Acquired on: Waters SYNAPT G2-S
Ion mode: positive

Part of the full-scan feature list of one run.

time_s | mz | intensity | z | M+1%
153 | 283.112 | 5.9e2 | - | -
153 | 220.133 | 5.7e2 | - | -
153 | 163.111 | 5.7e2 | - | -
153 | 149.108 | 4.7e2 | - | -
153 | 261.091 | 4.6e2 | - | -
153 | 173.107 | 3.7e2 | - | -
153 | 306.964 | 3.6e2 | - | -
154 | 527.098 | 1.7e3 | - | -
154 | 269.008 | 1.2e3 | - | -
154 | 184.096 | 1.0e3 | - | -
154 | 233.128 | 9.8e2 | - | -
154 | 175.148 | 9.1e2 | - | -
154 | 447.141 | 5.3e2 | - | -
154 | 324.226 | 4.5e2 | - | -
154 | 153.091 | 3.7e2 | - | -
154 | 238.106 | 3.7e2 | - | -
154 | 204.067 | 3.6e2 | - | -
156 | 299.159 | 9.9e2 | - | -
156 | 435.058 | 6.8e2 | - | -
156 | 269.081 | 6.6e2 | - | -
156 | 402.283 | 5.5e2 | - | -
157 | 189.051 | 1.7e3 | - | -
157 | 122.060 | 8.7e2 | - | -
157 | 261.123 | 7.9e2 | - | -
157 | 123.044 | 7.2e2 | - | -
157 | 163.123 | 7.0e2 | - | -
157 | 171.076 | 6.2e2 | - | -
157 | 343.148 | 6.1e2 | - | -
157 | 451.035 | 6.0e2 | - | -
157 | 238.127 | 5.2e2 | - | -
157 | 610.180 | 5.0e2 | 1 | 53
157 | 235.132 | 4.7e2 | - | -
157 | 465.035 | 4.3e2 | - | -
157 | 265.058 | 4.0e2 | - | -
157 | 187.006 | 3.6e2 | - | -
158 | 219.112 | 1.7e3 | - | -
158 | 265.154 | 8.0e2 | - | -
158 | 244.153 | 6.7e2 | - | -
158 | 107.085 | 6.0e2 | - | -
158 | 368.168 | 5.5e2 | - | -
158 | 166.122 | 5.3e2 | - | -
158 | 212.055 | 4.8e2 | - | -
158 | 191.143 | 4.5e2 | - | -
158 | 282.082 | 3.9e2 | - | -
158 | 812.127 | 3.9e2 | - | -
159 | 148.112 | 1.6e3 | - | -
159 | 281.167 | 9.6e2 | - | -
159 | 236.055 | 9.4e2 | - | -
159 | 326.195 | 8.2e2 | - | -
159 | 126.091 | 6.2e2 | - | -
159 | 324.155 | 6.1e2 | - | -
159 | 259.165 | 5.4e2 | - | -
159 | 194.081 | 5.2e2 | - | -
159 | 528.100 | 4.5e2 | - | -
159 | 515.014 | 4.5e2 | - | -
159 | 167.107 | 3.9e2 | - | -
159 | 124.039 | 3.7e2 | - | -
159 | 248.127 | 3.7e2 | - | -
160 | 165.127 | 1.6e3 | - | -
160 | 790.143 | 1.2e3 | 1 | 40
160 | 149.096 | 9.1e2 | - | -
160 | 445.111 | 8.6e2 | - | -
160 | 334.337 | 8.4e2 | - | -
160 | 198.112 | 8.1e2 | - | -
160 | 152.107 | 7.3e2 | - | -
160 | 242.138 | 5.4e2 | - | -
160 | 110.035 | 4.9e2 | - | -
160 | 212.091 | 4.4e2 | - | -
160 | 142.122 | 3.8e2 | - | -
160 | 304.167 | 3.8e2 | - | -
161 | 189.052 | 1.6e3 | - | -
161 | 126.055 | 1.5e3 | - | -
161 | 191.106 | 1.4e3 | - | -
161 | 181.097 | 9.6e2 | - | -
161 | 329.152 | 7.7e2 | - | -
161 | 284.975 | 7.0e2 | - | -
161 | 220.062 | 6.6e2 | - | -
161 | 158.096 | 5.5e2 | - | -
161 | 161.106 | 4.7e2 | - | -
161 | 553.290 | 4.4e2 | - | -
161 | 265.061 | 4.2e2 | - | -
161 | 133.065 | 3.8e2 | - | -
162 | 256.154 | 1.3e3 | - | -
162 | 210.112 | 9.5e2 | - | -
162 | 244.117 | 7.9e2 | - | -
162 | 190.051 | 7.7e2 | - | -
162 | 137.107 | 7.6e2 | - | -
162 | 226.107 | 7.1e2 | - | -
162 | 252.134 | 6.1e2 | - | -
162 | 168.101 | 5.9e2 | - | -
162 | 254.138 | 5.3e2 | - | -
162 | 315.136 | 5.2e2 | - | -
162 | 809.166 | 4.8e2 | - | -
162 | 142.034 | 4.5e2 | - | -
162 | 197.091 | 4.2e2 | - | -
162 | 194.117 | 3.7e2 | - | -
163 | 274.108 | 8.4e2 | 1 | 28
163 | 383.111 | 6.3e2 | - | -
163 | 548.019 | 5.7e2 | - | -
163 | 795.090 | 5.7e2 | - | -
163 | 685.208 | 5.7e2 | - | -
163 | 686.199 | 4.9e2 | - | -
163 | 314.195 | 4.9e2 | - | -
163 | 210.184 | 4.4e2 | - | -
163 | 290.990 | 4.2e2 | - | -
163 | 252.122 | 3.6e2 | - | -
164 | 152.056 | 1.8e3 | - | -
164 | 243.101 | 1.5e3 | - | -
164 | 436.157 | 1.0e3 | 1 | 37
164 | 284.973 | 9.4e2 | - | -
164 | 195.112 | 7.5e2 | - | -
164 | 341.178 | 4.6e2 | - | -
164 | 201.127 | 4.3e2 | - | -
164 | 135.029 | 3.9e2 | - | -
165 | 449.106 | 1.2e3 | 1 | 25
165 | 227.139 | 7.3e2 | - | -
165 | 553.293 | 7.0e2 | - | -
165 | 268.997 | 6.3e2 | - | -
165 | 233.155 | 4.8e2 | - | -
166 | 158.027 | 1.3e3 | - | -
166 | 238.145 | 7.0e2 | - | -
166 | 423.197 | 6.3e2 | - | -
166 | 285.141 | 6.1e2 | - | -
166 | 296.160 | 5.6e2 | - | -
166 | 125.024 | 5.5e2 | - | -
166 | 258.114 | 5.2e2 | - | -
166 | 197.117 | 4.7e2 | - | -
166 | 214.106 | 3.8e2 | - | -
166 | 294.145 | 3.7e2 | - | -
168 | 182.117 | 1.3e3 | - | -
168 | 257.113 | 4.8e2 | - | -
168 | 176.037 | 4.8e2 | - | -
168 | 303.137 | 3.7e2 | - | -
168 | 173.080 | 3.6e2 | - | -
168 | 128.107 | 3.6e2 | - | -
169 | 279.093 | 9.0e2 | - | -
169 | 160.075 | 8.8e2 | - | -
169 | 808.175 | 6.3e2 | - | -
169 | 164.107 | 5.2e2 | - | -
170 | 283.164 | 6.5e2 | - | -
170 | 329.028 | 5.2e2 | - | -
170 | 226.180 | 4.8e2 | - | -
170 | 223.144 | 4.0e2 | - | -
171 | 372.237 | 1.5e3 | 1 | 26
171 | 154.122 | 1.1e3 | - | -
171 | 301.211 | 7.3e2 | - | -
171 | 302.150 | 4.4e2 | - | -
171 | 327.163 | 4.4e2 | - | -
172 | 112.112 | 1.9e3 | 1 | 14
172 | 224.128 | 1.2e3 | - | -
172 | 206.117 | 6.2e2 | - | -
172 | 338.170 | 4.3e2 | - | -
172 | 225.159 | 4.2e2 | - | -
172 | 285.334 | 4.0e2 | - | -
173 | 268.117 | 1.7e3 | 1 | 18
173 | 532.040 | 8.0e2 | - | -
173 | 225.124 | 7.0e2 | - | -
173 | 809.174 | 5.8e2 | - | -
173 | 241.154 | 5.0e2 | - | -
173 | 330.228 | 4.2e2 | - | -
173 | 250.144 | 3.8e2 | - | -
174 | 269.149 | 8.5e2 | - | -
174 | 246.169 | 6.9e2 | - | -
174 | 305.160 | 5.2e2 | - | -
174 | 302.195 | 4.7e2 | - | -
174 | 686.205 | 4.5e2 | - | -
175 | 187.180 | 1.1e3 | - | -
175 | 143.030 | 1.1e3 | - | -
175 | 177.102 | 6.6e2 | - | -
175 | 449.097 | 4.3e2 | - | -
177 | 201.065 | 1.8e3 | - | -
177 | 190.050 | 8.3e2 | - | -
177 | 310.021 | 8.0e2 | 1 | 35
177 | 166.050 | 4.2e2 | - | -
178 | 451.040 | 4.6e2 | - | -
180 | 268.996 | 9.3e2 | - | -
180 | 282.144 | 6.8e2 | - | -
180 | 187.108 | 5.0e2 | - | -
180 | 287.160 | 4.3e2 | - | -
181 | 151.039 | 1.9e3 | - | -
181 | 132.044 | 1.1e3 | - | -
181 | 282.096 | 5.4e2 | - | -
181 | 187.007 | 4.5e2 | - | -
181 | 294.145 | 3.9e2 | - | -
182 | 178.050 | 1.8e3 | - | -
182 | 253.154 | 1.5e3 | - | -
182 | 154.072 | 1.2e3 | - | -
182 | 181.133 | 6.8e2 | - | -
182 | 833.236 | 5.6e2 | - | -
182 | 245.149 | 5.5e2 | - | -
182 | 434.237 | 4.0e2 | - | -
182 | 202.068 | 3.8e2 | - | -
182 | 286.145 | 3.6e2 | - | -
183 | 135.080 | 1.4e3 | - | -
183 | 193.099 | 8.8e2 | - | -
183 | 310.212 | 6.4e2 | - | -
183 | 196.072 | 3.9e2 | - | -
184 | 194.103 | 9.8e2 | - | -
184 | 244.118 | 9.0e2 | - | -
184 | 167.081 | 7.3e2 | - | -
